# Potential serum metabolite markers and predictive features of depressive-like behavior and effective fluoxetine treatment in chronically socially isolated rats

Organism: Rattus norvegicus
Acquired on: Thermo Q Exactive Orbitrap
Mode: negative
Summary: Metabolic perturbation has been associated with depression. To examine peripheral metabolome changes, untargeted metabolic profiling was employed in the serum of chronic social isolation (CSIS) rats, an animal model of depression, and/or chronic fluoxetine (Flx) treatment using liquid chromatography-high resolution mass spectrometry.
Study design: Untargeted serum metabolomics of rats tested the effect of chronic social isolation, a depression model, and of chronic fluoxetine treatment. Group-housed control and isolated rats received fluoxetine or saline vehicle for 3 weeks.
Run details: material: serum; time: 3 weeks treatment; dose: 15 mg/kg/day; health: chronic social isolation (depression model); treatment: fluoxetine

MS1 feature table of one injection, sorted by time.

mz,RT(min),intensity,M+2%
66.0098,1.07,3.9e5,-
126.9373,1.07,3.2e5,-
116.9085,1.07,3.0e5,-
118.9055,1.07,2.8e5,-
92.0352,1.07,2.1e5,-
128.9344,1.07,2.0e5,-
96.0100,1.07,2.0e5,-
164.8371,1.07,2.0e5,-
116.9299,1.07,2.0e5,-
135.9722,1.07,1.5e5,-
120.9026,1.07,1.0e5,-
128.0367,1.07,8.5e4,-
166.0155,1.07,8.0e4,-
117.0207,1.07,6.2e4,-
134.8960,1.13,3.7e5,-
146.9672,1.13,1.8e5,-
256.0651,1.13,1.4e5,-
136.8928,1.13,9.5e4,-
311.2228,1.19,5.6e5,-
281.0989,1.19,8.1e4,-
61.9893,1.19,2.0e4,-
157.0880,1.24,5.7e5,-
187.1347,1.24,3.9e5,-
281.0123,1.24,2.8e5,-
137.0984,1.24,1.4e5,-
195.1032,1.24,4.4e4,-
219.1070,1.24,4.0e4,-
63.9925,1.24,2.5e4,-
208.0654,1.24,1.5e4,-
271.2277,1.30,4.8e5,-
159.1037,1.30,4.2e5,-
451.2698,1.30,4.0e5,-
179.0723,1.30,1.9e5,-
171.0673,1.30,1.5e5,-
214.9357,1.30,1.3e5,-
215.1296,1.30,1.3e5,-
227.1296,1.30,9.4e4,-
441.2411,1.30,9.0e4,-
299.2587,1.30,8.5e4,-
140.9875,1.30,1.8e4,-
434.0162,1.30,1.7e4,-
201.1139,1.35,4.1e5,-
427.2618,1.35,3.5e5,-
143.0725,1.35,3.0e5,-
60.2458,1.35,2.3e5,-
153.0568,1.35,1.9e5,-
225.1139,1.35,1.9e5,-
183.1033,1.35,1.3e5,-
199.0983,1.35,1.2e5,-
369.2280,1.35,1.1e5,-
121.0109,1.35,1.0e5,-
122.0261,1.35,4.1e4,-
251.1284,1.35,2.8e4,-
83.0255,1.41,4.5e5,-
147.0463,1.41,2.7e5,-
152.0364,1.41,6.9e4,-
125.9301,1.41,6.4e4,-
134.0008,1.41,4.5e4,-
204.0306,1.41,3.3e4,-
321.2105,1.46,4.2e5,-
134.8663,1.46,1.7e5,-
202.9659,1.46,1.6e5,-
185.0827,1.46,1.3e5,-
136.8642,1.46,5.5e4,-
156.0677,1.52,3.5e5,-
121.0308,1.52,2.1e5,-
203.0932,1.52,1.4e5,-
189.0776,1.57,5.6e5,-
126.9371,1.57,4.2e5,-
212.0028,1.57,4.2e5,-
119.0515,1.57,4.1e5,-
79.9559,1.57,3.2e5,-
171.0671,1.57,2.0e5,-
189.0411,1.57,1.7e5,-
217.1082,1.57,1.5e5,-
157.0515,1.57,1.2e5,-
74.0249,1.62,4.8e5,-
120.9024,1.62,3.6e5,-
163.0411,1.62,3.1e5,-
128.9343,1.62,2.2e5,-
162.8950,1.62,2.0e5,-
160.8979,1.62,1.9e5,-
143.0360,1.62,1.8e5,-
215.0929,1.62,9.1e4,-
89.0463,1.67,4.3e5,-
230.1035,1.67,4.0e5,-
134.8959,1.67,2.7e5,-
75.0089,1.67,1.5e5,-
245.0489,1.73,4.6e5,-
147.0132,1.73,3.7e5,-
225.0443,1.73,3.0e5,-
99.0097,1.73,2.1e5,-
100.9345,1.73,1.5e5,-
142.0520,1.73,1.3e5,-
329.0700,1.78,4.0e5,-
188.9504,1.78,2.2e5,-
324.0006,1.78,1.7e5,-
265.0750,1.78,1.7e5,-
274.1115,1.78,9.1e4,-
276.0183,1.78,8.8e4,-
231.0683,1.78,7.3e4,-
89.0482,1.84,3.7e5,-
389.0910,1.84,3.6e5,-
253.0506,1.84,2.7e5,-
251.0959,1.84,1.5e5,-
101.0255,1.84,1.4e5,-
230.0130,1.89,3.2e5,-
73.0289,1.89,1.9e5,-
262.0754,1.89,1.8e5,-
255.9924,1.89,1.4e5,-
174.0780,1.89,1.3e5,-
135.0312,1.89,1.1e5,-
216.0881,1.89,1.0e5,-
159.0308,1.89,5.6e4,-
92.0351,1.95,2.5e5,-
89.0356,1.95,2.1e5,-
231.0334,2.00,5.0e5,-
243.0332,2.00,4.9e5,-
192.9818,2.00,3.5e5,-
247.0281,2.00,2.9e5,-
429.1948,2.00,2.6e5,-
177.0235,2.00,2.1e5,-
353.0338,2.00,1.6e5,-
289.0386,2.00,1.6e5,-
152.9874,2.00,1.4e5,-
207.0126,2.00,1.4e5,-
373.1325,2.00,1.4e5,-
191.9981,2.00,1.1e5,-
116.9299,2.00,1.1e5,-
273.0438,2.00,6.5e4,-
279.0000,2.00,6.2e4,-
353.0702,2.00,5.3e4,-
173.0827,2.00,4.9e4,-
245.0125,2.00,4.3e4,-
99.0097,2.05,4.7e5,-
257.0280,2.05,3.8e5,-
172.9555,2.05,1.8e5,-
274.0391,2.05,1.7e5,-
231.9318,2.05,7.3e4,-
175.0256,2.05,6.8e4,-
482.2938,2.05,5.5e4,-
273.0019,2.05,3.7e4,-
291.0331,2.11,5.0e4,-
260.0596,2.11,3.9e4,-
250.0721,2.16,3.4e5,-
249.0881,2.16,1.8e5,-
320.1171,2.16,1.3e5,-
280.9202,2.16,3.6e4,-
74.0249,2.22,1.7e5,-
173.0270,2.22,9.1e4,-
190.0364,2.22,6.6e4,-
309.0072,2.22,5.8e4,-
201.9976,2.22,5.5e4,-
157.9019,2.27,5.5e5,-
117.0570,2.27,2.2e5,-
248.0602,2.27,9.2e4,-
197.8086,2.27,8.6e4,-
144.0313,2.27,7.0e4,-
158.9021,2.27,6.7e4,-
162.0241,2.27,3.0e4,-
159.8975,2.27,2.2e4,-
278.9233,2.27,2.1e4,-
216.9816,2.32,2.3e5,-
99.0462,2.32,8.5e4,-
251.0231,2.32,2.4e4,-
231.0334,2.38,2.2e5,-
96.9611,2.38,1.5e5,-
415.1792,2.38,5.8e4,-
309.1375,2.38,5.5e4,-
79.9562,2.38,4.0e4,-
246.0079,2.38,3.6e4,-
114.0210,2.38,3.6e4,-
262.0163,2.38,3.2e4,-
190.0518,2.38,2.7e4,-
107.0514,2.38,2.3e4,-
179.0393,2.38,2.3e4,-
199.0242,2.38,2.2e4,-
135.0464,2.43,4.7e5,-
349.0023,2.43,3.3e5,-
251.0596,2.43,3.1e5,-
229.0178,2.43,2.1e5,-
89.0475,2.43,1.9e5,-
165.0413,2.43,1.8e5,-
215.1043,2.43,1.7e5,-
491.2285,2.43,1.3e5,-
155.0128,2.43,1.1e5,-
288.0005,2.43,7.3e4,-
239.0596,2.43,6.6e4,-
203.0376,2.43,6.5e4,-
209.0673,2.43,5.7e4,-
393.0651,2.43,2.8e4,-
218.1039,2.43,2.8e4,-
147.0674,2.43,1.6e4,-
385.1504,2.43,1.6e4,-
134.8959,2.49,3.0e5,-
202.0728,2.49,2.7e5,-
363.0755,2.49,1.5e5,-
108.0467,2.49,1.4e5,-
72.9932,2.49,1.3e5,-
89.0140,2.49,1.1e5,-
